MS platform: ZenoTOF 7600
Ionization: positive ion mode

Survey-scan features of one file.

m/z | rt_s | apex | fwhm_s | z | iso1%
698.418 | 1007 | 2.9e2 | 12 | - | -
861.056 | 1007 | 2.1e2 | 1 | - | -
663.227 | 1007 | 1.9e2 | 5 | - | -
993.097 | 1007 | 1.7e2 | 1 | - | -
675.433 | 1007 | 7.5e2 | 15 | - | -
598.460 | 1007 | 4.5e2 | 13 | - | -
644.495 | 1007 | 4.2e2 | 10 | - | -
542.408 | 1007 | 3.4e2 | 2 | - | -
889.078 | 1007 | 3.3e2 | 2 | - | -
848.631 | 1007 | 3.2e2 | 1 | 1 | 37
895.075 | 1007 | 2.9e2 | 2 | - | -
616.472 | 1007 | 2.8e2 | 1 | - | -
899.087 | 1007 | 2.7e2 | 1 | - | -
873.049 | 1007 | 2.7e2 | 1 | - | -
957.060 | 1007 | 2.6e2 | 1 | - | -
805.609 | 1007 | 2.5e2 | 1 | - | -
591.366 | 1007 | 2.4e2 | 5 | - | -
765.059 | 1007 | 2.4e2 | 2 | - | -
507.329 | 1007 | 2.2e2 | 3 | - | -
937.060 | 1007 | 2.2e2 | 2 | - | -
976.056 | 1007 | 2.2e2 | 2 | - | -
779.084 | 1007 | 1.9e2 | 1 | - | -
520.335 | 1007 | 1.7e2 | 5 | - | -
606.419 | 1008 | 4.1e2 | 12 | - | -
923.075 | 1008 | 3.1e2 | 1 | - | -
688.522 | 1008 | 3.0e2 | 12 | - | -
811.061 | 1008 | 2.6e2 | 2 | - | -
827.067 | 1008 | 2.6e2 | 2 | - | -
853.586 | 1008 | 2.2e2 | 2 | - | -
911.082 | 1008 | 2.1e2 | 1 | - | -
555.433 | 1008 | 2.1e2 | 5 | - | -
995.080 | 1008 | 2.1e2 | 2 | - | -
837.083 | 1008 | 1.9e2 | 2 | - | -
831.605 | 1008 | 1.8e2 | 1 | - | -
789.612 | 1008 | 3.0e2 | 1 | - | -
927.081 | 1008 | 2.9e2 | 2 | - | -
596.161 | 1008 | 2.1e2 | 3 | - | -
867.077 | 1008 | 2.8e2 | 1 | - | -
897.075 | 1008 | 2.8e2 | 2 | - | -
771.585 | 1008 | 2.3e2 | 3 | - | -
857.072 | 1008 | 2.2e2 | 2 | - | -
1039.099 | 1008 | 2.0e2 | 1 | - | -
793.565 | 1008 | 1.9e2 | 4 | - | -
562.395 | 1008 | 3.0e2 | 5 | - | -
931.073 | 1008 | 2.7e2 | 2 | - | -
857.087 | 1008 | 1.8e2 | 2 | - | -
557.446 | 1008 | 1.7e2 | 10 | - | -
788.604 | 1008 | 3.1e2 | 2 | - | -
943.076 | 1008 | 3.1e2 | 3 | - | -
819.075 | 1008 | 2.2e2 | 1 | - | -
803.063 | 1008 | 2.2e2 | 1 | - | -
577.406 | 1008 | 2.1e2 | 2 | - | -
518.370 | 1008 | 2.6e2 | 9 | - | -
955.079 | 1008 | 2.2e2 | 1 | - | -
509.335 | 1008 | 2.1e2 | 3 | - | -
1027.104 | 1008 | 1.9e2 | 1 | - | -
1075.069 | 1008 | 1.9e2 | 4 | - | -
547.331 | 1008 | 1.8e2 | 2 | - | -
1031.069 | 1009 | 2.6e2 | 1 | - | -
587.380 | 1009 | 5.7e2 | 16 | - | -
893.098 | 1009 | 2.0e2 | 1 | - | -
594.160 | 1009 | 3.1e2 | 3 | - | -
645.497 | 1009 | 2.1e2 | 9 | - | -
795.545 | 1009 | 2.1e2 | 8 | - | -
1035.064 | 1009 | 2.0e2 | 1 | - | -
971.065 | 1009 | 3.2e2 | 1 | - | -
643.486 | 1009 | 2.0e2 | 1 | - | -
1121.104 | 1009 | 1.7e2 | 1 | - | -
951.073 | 1009 | 3.4e2 | 0 | - | -
961.060 | 1009 | 3.3e2 | 3 | - | -
859.069 | 1009 | 2.9e2 | 1 | - | -
627.468 | 1009 | 2.9e2 | 11 | - | -
915.087 | 1009 | 2.9e2 | 2 | - | -
963.084 | 1009 | 2.3e2 | 3 | - | -
799.052 | 1009 | 2.0e2 | 2 | - | -
913.085 | 1009 | 1.9e2 | 1 | - | -
851.051 | 1009 | 1.9e2 | 1 | - | -
1019.056 | 1009 | 1.7e2 | 2 | - | -
905.065 | 1009 | 3.8e2 | 2 | - | -
1007.045 | 1009 | 2.0e2 | 1 | - | -
935.081 | 1009 | 3.3e2 | 1 | - | -
547.341 | 1009 | 2.6e2 | 1 | - | -
596.175 | 1010 | 2.4e2 | 3 | - | -
572.460 | 1010 | 2.0e2 | 1 | - | -
782.517 | 1010 | 1.7e2 | 2 | - | -
529.377 | 1010 | 4.7e2 | 7 | - | -
1005.073 | 1010 | 2.1e2 | 1 | - | -
973.081 | 1010 | 2.1e2 | 1 | - | -
600.469 | 1010 | 5.4e2 | 13 | 1 | 45
522.312 | 1010 | 3.4e2 | 4 | - | -
527.305 | 1010 | 3.3e2 | 2 | - | -
591.377 | 1010 | 2.8e2 | 5 | - | -
1027.077 | 1010 | 2.0e2 | 1 | - | -
626.460 | 1010 | 2.0e2 | 2 | - | -
635.417 | 1010 | 1.9e2 | 2 | - | -
813.042 | 1010 | 1.8e2 | 1 | - | -
531.387 | 1010 | 1.2e3 | 16 | - | -
605.414 | 1010 | 8.2e2 | 15 | - | -
631.406 | 1010 | 6.8e2 | 14 | 1 | 40
607.426 | 1010 | 6.2e2 | 2 | - | -
608.431 | 1010 | 4.8e2 | 2 | 1 | 46
556.443 | 1010 | 4.8e2 | 13 | - | -
664.469 | 1010 | 4.5e2 | 6 | - | -
543.354 | 1010 | 4.0e2 | 9 | - | -
933.072 | 1010 | 3.5e2 | 2 | - | -
539.416 | 1010 | 2.7e2 | 13 | - | -
525.295 | 1010 | 2.6e2 | 2 | - | -
643.447 | 1010 | 2.5e2 | 3 | - | -
641.444 | 1010 | 2.4e2 | 2 | - | -
551.435 | 1010 | 2.2e2 | 1 | 1 | 43
1013.076 | 1010 | 2.2e2 | 1 | - | -
616.486 | 1010 | 2.1e2 | 1 | - | -
979.057 | 1010 | 1.8e2 | 1 | - | -
991.073 | 1010 | 1.8e2 | 1 | - | -
573.402 | 1010 | 1.7e2 | 1 | - | -
697.415 | 1010 | 8.1e2 | 6 | - | -
561.388 | 1010 | 7.0e2 | 14 | - | -
913.071 | 1010 | 3.5e2 | 1 | - | -
857.055 | 1010 | 3.1e2 | 2 | - | -
676.436 | 1010 | 3.1e2 | 14 | - | -
901.052 | 1010 | 3.0e2 | 1 | - | -
937.067 | 1010 | 2.9e2 | 2 | - | -
883.076 | 1010 | 2.3e2 | 1 | - | -
837.072 | 1010 | 2.1e2 | 4 | - | -
868.562 | 1010 | 5.3e2 | 1 | 1 | 29
865.077 | 1010 | 2.9e2 | 2 | - | -
817.089 | 1010 | 2.2e2 | 1 | - | -
881.087 | 1010 | 1.8e2 | 1 | - | -
565.336 | 1010 | 7.6e2 | 14 | - | -
521.310 | 1010 | 7.1e2 | 13 | - | -
741.441 | 1010 | 6.5e2 | 10 | - | -
647.254 | 1010 | 3.9e2 | 7 | 1 | 38
551.360 | 1010 | 3.9e2 | 3 | - | -
941.047 | 1010 | 3.8e2 | 1 | - | -
650.442 | 1010 | 3.4e2 | 9 | - | -
995.098 | 1010 | 3.0e2 | 1 | - | -
877.094 | 1010 | 2.8e2 | 2 | - | -
875.063 | 1010 | 2.7e2 | 1 | - | -
833.073 | 1010 | 2.5e2 | 3 | - | -
829.056 | 1010 | 2.3e2 | 2 | - | -
544.356 | 1010 | 1.9e2 | 5 | - | -
931.101 | 1010 | 1.9e2 | 1 | - | -
648.433 | 1011 | 1.3e3 | 16 | - | -
604.407 | 1011 | 1.2e3 | 13 | - | -
653.388 | 1011 | 7.0e2 | 12 | 1 | 45
609.362 | 1011 | 6.8e2 | 11 | 1 | 44
763.484 | 1011 | 6.1e2 | 2 | - | -
825.057 | 1011 | 5.5e2 | 1 | - | -
576.416 | 1011 | 5.1e2 | 10 | - | -
869.066 | 1011 | 2.5e2 | 1 | 2 | 63
647.437 | 1011 | 2.4e2 | 3 | - | -
1053.076 | 1011 | 2.0e2 | 1 | - | -
643.301 | 1011 | 2.0e2 | 7 | - | -
570.458 | 1011 | 1.5e3 | 17 | - | -
736.485 | 1011 | 1.1e3 | 14 | - | -
560.381 | 1011 | 9.5e2 | 14 | - | -
1009.088 | 1011 | 3.2e2 | 1 | - | -
821.066 | 1011 | 2.4e2 | 1 | - | -
547.334 | 1011 | 2.2e2 | 4 | - | -
889.060 | 1011 | 2.1e2 | 1 | - | -
563.402 | 1011 | 2.0e2 | 1 | - | -
581.317 | 1011 | 1.7e2 | 2 | - | -
692.459 | 1011 | 1.3e3 | 15 | - | -
517.364 | 1011 | 7.3e2 | 18 | - | -
595.170 | 1011 | 5.0e2 | 9 | - | -
887.072 | 1011 | 3.3e2 | 2 | - | -
815.064 | 1011 | 2.9e2 | 1 | - | -
945.067 | 1011 | 2.7e2 | 1 | - | -
528.391 | 1011 | 2.6e2 | 4 | - | -
1015.102 | 1011 | 2.5e2 | 1 | - | -
1045.079 | 1011 | 2.5e2 | 2 | - | -
845.074 | 1011 | 2.4e2 | 1 | - | -
957.104 | 1011 | 2.1e2 | 1 | - | -
925.055 | 1011 | 2.7e2 | 1 | - | -
533.388 | 1011 | 2.7e2 | 3 | - | -
955.068 | 1011 | 2.2e2 | 1 | - | -
777.056 | 1011 | 2.2e2 | 2 | - | -
577.417 | 1011 | 2.0e2 | 4 | - | -
516.355 | 1011 | 9.0e2 | 14 | - | -
566.339 | 1011 | 3.3e2 | 4 | - | -
943.061 | 1011 | 2.9e2 | 3 | - | -
727.401 | 1011 | 2.6e2 | 6 | - | -
861.061 | 1011 | 2.5e2 | 3 | - | -
1007.064 | 1011 | 2.0e2 | 1 | - | -
613.479 | 1011 | 1.9e2 | 1 | - | -
523.321 | 1011 | 1.8e2 | 6 | - | -
526.432 | 1011 | 1.5e3 | 17 | 1 | 36
642.298 | 1011 | 4.6e2 | 8 | - | -
943.101 | 1011 | 3.6e2 | 2 | - | -
1031.088 | 1011 | 3.4e2 | 1 | - | -
1057.085 | 1011 | 2.6e2 | 1 | - | -
967.073 | 1011 | 2.5e2 | 1 | - | -
645.455 | 1011 | 2.1e2 | 1 | - | -
1105.084 | 1011 | 2.1e2 | 1 | - | -
839.054 | 1011 | 2.1e2 | 1 | - | -
738.493 | 1011 | 1.9e2 | 5 | - | -
571.462 | 1011 | 4.5e2 | 13 | - | -
741.196 | 1011 | 2.4e2 | 9 | - | -
663.227 | 1011 | 1.7e2 | 3 | - | -
965.086 | 1012 | 4.3e2 | 1 | - | -
